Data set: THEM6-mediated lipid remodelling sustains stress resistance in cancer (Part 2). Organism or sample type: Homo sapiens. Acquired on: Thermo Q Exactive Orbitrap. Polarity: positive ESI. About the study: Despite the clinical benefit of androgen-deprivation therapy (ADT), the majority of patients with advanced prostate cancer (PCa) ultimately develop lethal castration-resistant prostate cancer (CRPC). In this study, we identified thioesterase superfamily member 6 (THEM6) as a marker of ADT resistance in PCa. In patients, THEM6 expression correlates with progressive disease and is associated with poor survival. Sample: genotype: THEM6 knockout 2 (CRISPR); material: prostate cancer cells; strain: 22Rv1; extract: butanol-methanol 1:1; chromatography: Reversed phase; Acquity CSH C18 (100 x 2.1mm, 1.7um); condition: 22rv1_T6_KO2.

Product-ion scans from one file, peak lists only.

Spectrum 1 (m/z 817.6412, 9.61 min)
62.056  1, 86.096  1, 184.073  100,
185.077  28, 186.078  21, 225.981  2,
282.824  1, 486.378  2, 520.337  2,
633.581  10, 817.641  3

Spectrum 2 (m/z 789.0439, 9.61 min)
86.096  2, 184.073  100, 185.077  3

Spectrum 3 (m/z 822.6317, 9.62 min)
176.790  3, 184.073  100, 190.894  3,
218.018  2, 390.707  3, 520.797  3,
576.754  3, 605.939  3, 681.570  4,
748.887  3

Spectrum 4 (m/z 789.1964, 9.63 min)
86.096  2, 184.073  100, 185.077  5

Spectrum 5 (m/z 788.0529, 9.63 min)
86.096  2, 184.073  100

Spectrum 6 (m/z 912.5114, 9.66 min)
238.024  3, 400.315  4, 583.393  4,
814.533  100

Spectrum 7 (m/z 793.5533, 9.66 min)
74.912  3, 95.928  3, 120.966  26,
164.008  76, 184.073  58, 185.077  20,
186.078  36, 187.081  6, 341.305  4,
531.973  3, 555.863  4, 630.552  16,
651.526  13, 652.536  100, 750.517  30,
793.549  30

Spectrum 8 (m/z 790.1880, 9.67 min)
86.096  2, 184.073  100, 185.077  15,
186.078  2

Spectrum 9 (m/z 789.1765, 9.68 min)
86.096  2, 184.073  100, 185.077  4

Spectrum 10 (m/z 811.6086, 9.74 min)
86.096  2, 146.982  2, 184.073  100,
628.532  2

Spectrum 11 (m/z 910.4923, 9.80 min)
344.195  4, 506.260  5, 604.002  3,
790.533  100, 830.481  4, 910.480  5

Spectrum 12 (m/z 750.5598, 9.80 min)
60.083  1, 88.112  100, 104.992  1,
153.093  1, 184.073  6, 390.897  1,
511.052  1, 609.563  2, 735.290  2

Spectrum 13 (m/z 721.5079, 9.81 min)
59.061  100, 77.032  6, 108.943  6,
132.958  6, 184.073  13, 367.705  6,
478.541  6, 580.536  29, 637.913  8

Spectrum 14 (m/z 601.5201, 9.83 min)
57.969  14, 80.092  16, 83.085  23,
89.060  33, 92.059  16, 95.086  20,
101.982  15, 133.086  41, 255.788  16,
270.081  20, 325.883  16, 349.129  17,
405.300  16, 471.923  21, 601.514  100

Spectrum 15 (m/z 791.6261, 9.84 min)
103.989  2, 104.988  2, 127.973  2,
184.074  100, 185.077  29, 186.078  21,
222.185  2, 383.747  2, 507.272  2

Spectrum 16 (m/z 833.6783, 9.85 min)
88.112  36, 97.044  7, 216.814  8,
277.204  8, 288.933  8, 402.844  8,
471.532  10, 494.808  8, 605.549  100,
627.100  8, 650.581  18, 685.930  10

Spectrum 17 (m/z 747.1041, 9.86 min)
57.070  3, 67.054  2, 69.070  2,
71.086  3, 81.070  4, 83.086  4,
85.101  3, 95.086  6, 97.101  4,
109.101  5, 111.117  3, 121.101  2,
123.117  2, 135.117  2, 137.133  1,
149.133  1, 151.148  1, 247.242  2,
265.252  6, 267.268  3, 308.294  3,
339.289  1, 341.305  1, 605.550  100,
606.554  50

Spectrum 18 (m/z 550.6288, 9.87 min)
91.375  1, 550.629  100

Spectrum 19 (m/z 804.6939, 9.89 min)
86.007  3, 88.112  79, 184.073  100,
185.077  22, 186.079  6, 216.020  4,
225.137  4, 253.873  4, 605.560  5,
724.091  4, 728.869  4, 737.416  4,
779.028  5

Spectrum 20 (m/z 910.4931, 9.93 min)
91.375  27, 162.387  8, 221.890  7,
356.564  7, 790.530  100, 797.326  8

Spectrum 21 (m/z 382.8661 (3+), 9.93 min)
142.948  11, 164.930  66, 244.896  7,
262.907  17, 266.878  43, 284.889  100,
346.844  5, 364.855  6, 382.865  4

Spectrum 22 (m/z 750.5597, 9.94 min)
88.112  100, 167.063  1, 183.963  1,
184.074  2, 289.019  1, 437.866  1,
532.255  1

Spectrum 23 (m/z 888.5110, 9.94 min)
62.417  9, 84.477  9, 104.633  10,
112.701  9, 159.360  10, 169.325  10,
403.674  11, 790.533  100

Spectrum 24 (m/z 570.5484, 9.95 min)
57.070  13, 83.086  9, 89.060  10,
95.086  16, 103.885  7, 109.101  12,
111.117  8, 127.921  7, 133.086  9,
195.927  7, 251.137  8, 264.312  7,
272.297  10, 470.910  7, 527.571  8,
541.172  8, 570.548  100

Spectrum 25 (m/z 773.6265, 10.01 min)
86.096  2, 184.073  100, 185.077  4,
632.570  18

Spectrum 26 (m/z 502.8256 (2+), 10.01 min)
74.989  2, 88.112  35, 89.969  2,
91.367  13, 164.930  24, 198.456  2,
208.020  2, 215.803  2, 266.878  20,
284.889  62, 297.194  2, 306.870  12,
368.826  18, 386.837  100, 404.848  75

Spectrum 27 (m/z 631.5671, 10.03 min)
57.070  14, 78.013  9, 81.070  10,
86.045  10, 95.086  25, 97.101  17,
109.102  13, 631.572  100

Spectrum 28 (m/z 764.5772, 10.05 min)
53.785  4, 56.736  3, 61.808  3,
66.215  3, 102.128  100, 103.269  4,
105.283  4, 113.458  4, 262.253  4,
526.665  4

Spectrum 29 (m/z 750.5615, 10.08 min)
57.034  1, 59.049  1, 86.097  1,
88.112  79, 102.128  2, 124.989  1,
124.999  1, 184.073  100, 185.077  18,
186.078  6, 200.905  1, 235.286  1,
237.238  1, 390.871  1, 500.080  1,
682.212  1

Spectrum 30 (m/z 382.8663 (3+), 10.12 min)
142.948  8, 164.930  68, 244.897  6,
262.907  17, 266.878  43, 284.889  100,
346.846  5, 364.856  5, 382.866  1

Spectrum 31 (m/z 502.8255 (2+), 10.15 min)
72.843  2, 78.917  2, 88.112  26,
91.367  9, 107.296  2, 126.108  2,
159.038  2, 164.930  24, 234.184  2,
266.877  15, 284.889  58, 288.860  3,
306.869  15, 368.826  20, 386.837  100,
404.847  83, 472.881  2, 487.317  2,
641.661  2, 1000.831  3

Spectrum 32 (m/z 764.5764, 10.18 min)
73.105  3, 102.128  100, 107.008  3,
364.167  4, 542.130  4, 601.200  5

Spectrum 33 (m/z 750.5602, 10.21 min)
57.995  1, 70.013  1, 80.988  1,
88.112  100, 133.891  1, 140.971  1,
184.074  35, 185.077  10, 271.108  2,
418.148  2, 618.161  2

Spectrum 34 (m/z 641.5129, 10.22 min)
111.142  6, 131.868  5, 132.032  5,
287.964  6, 434.893  6, 592.119  7,
641.512  100

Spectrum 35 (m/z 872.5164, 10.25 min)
75.170  4, 92.500  4, 120.233  4,
132.217  4, 133.480  4, 157.495  4,
164.379  4, 176.336  4, 265.605  4,
767.490  4, 774.540  100, 775.543  5

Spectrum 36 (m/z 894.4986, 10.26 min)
80.953  5, 184.073  19, 540.967  6,
774.537  100, 894.497  9

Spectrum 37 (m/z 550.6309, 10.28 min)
65.971  3, 97.918  3, 118.970  3,
149.060  6, 277.091  3, 369.812  3,
398.128  3, 550.630  100

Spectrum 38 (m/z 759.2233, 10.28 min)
104.019  6, 149.045  16, 167.055  14,
184.074  84, 221.084  8, 225.043  10,
239.095  41, 239.187  7, 240.096  12,
264.056  7, 281.052  32, 282.051  7,
299.062  100, 300.063  66, 333.907  8,
341.020  9, 355.071  29, 356.069  12,
359.026  56, 360.028  28, 377.860  7,
415.035  26, 416.038  13, 430.092  13,
493.732  8, 504.105  9, 613.975  8,
615.928  8

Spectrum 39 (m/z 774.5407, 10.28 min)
86.096  2, 184.073  100

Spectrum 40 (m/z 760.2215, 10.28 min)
114.848  2, 144.007  2, 145.169  2,
149.045  5, 167.055  3, 184.073  100,
221.083  3, 225.044  4, 239.095  3,
244.130  3, 281.050  3, 299.062  21,
300.062  9, 301.060  11, 355.071  4,
359.027  4, 388.870  2, 415.035  2,
416.040  2, 417.034  4, 619.566  29

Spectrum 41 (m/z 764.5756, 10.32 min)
98.935  4, 102.128  100, 112.970  4,
247.894  4, 315.111  4, 546.961  5,
567.770  4

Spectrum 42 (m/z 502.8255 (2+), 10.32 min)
88.112  33, 100.847  2, 121.382  2,
142.894  3, 164.930  19, 175.595  2,
239.979  2, 262.452  2, 264.267  2,
266.878  17, 284.889  52, 288.859  3,
306.870  13, 368.826  26, 380.279  3,
382.868  3, 386.837  100, 404.848  66

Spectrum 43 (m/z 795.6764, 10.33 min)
86.097  3, 124.079  2, 184.073  100,
195.824  3, 200.904  2, 264.268  5,
684.467  2, 765.894  3, 795.669  5

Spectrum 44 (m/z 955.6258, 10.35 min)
152.156  5, 312.360  5, 363.172  5,
480.404  5, 525.838  6, 652.601  73,
653.604  6, 776.591  100, 835.667  69,
836.681  7

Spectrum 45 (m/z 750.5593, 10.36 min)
88.112  100, 108.929  1, 184.074  2,
229.966  2, 597.607  2

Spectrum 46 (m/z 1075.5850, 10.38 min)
170.885  11, 393.322  11, 600.878  10,
652.601  78, 703.067  13, 776.589  100,
835.663  92, 836.658  13, 933.047  12

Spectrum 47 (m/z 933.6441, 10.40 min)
120.058  15, 151.831  16, 652.596  85,
776.590  100

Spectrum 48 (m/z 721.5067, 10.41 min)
59.061  100, 113.868  7, 116.950  7,
191.090  7, 234.740  8, 237.977  8,
313.000  6, 426.795  7, 503.338  7,
620.129  7, 628.918  8

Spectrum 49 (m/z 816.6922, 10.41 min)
86.096  2, 184.073  100, 185.077  7,
186.078  4

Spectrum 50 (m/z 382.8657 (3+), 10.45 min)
91.375  4, 142.948  10, 164.930  75,
181.376  1, 244.897  8, 262.907  19,
266.878  42, 284.889  100, 346.845  2,
364.856  6, 808.530  1

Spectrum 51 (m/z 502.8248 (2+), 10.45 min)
76.132  3, 87.340  3, 88.112  43,
91.367  17, 93.175  3, 164.931  23,
266.879  19, 284.889  48, 306.872  16,
328.594  3, 368.828  27, 368.867  3,
386.837  100, 404.848  90, 408.022  3
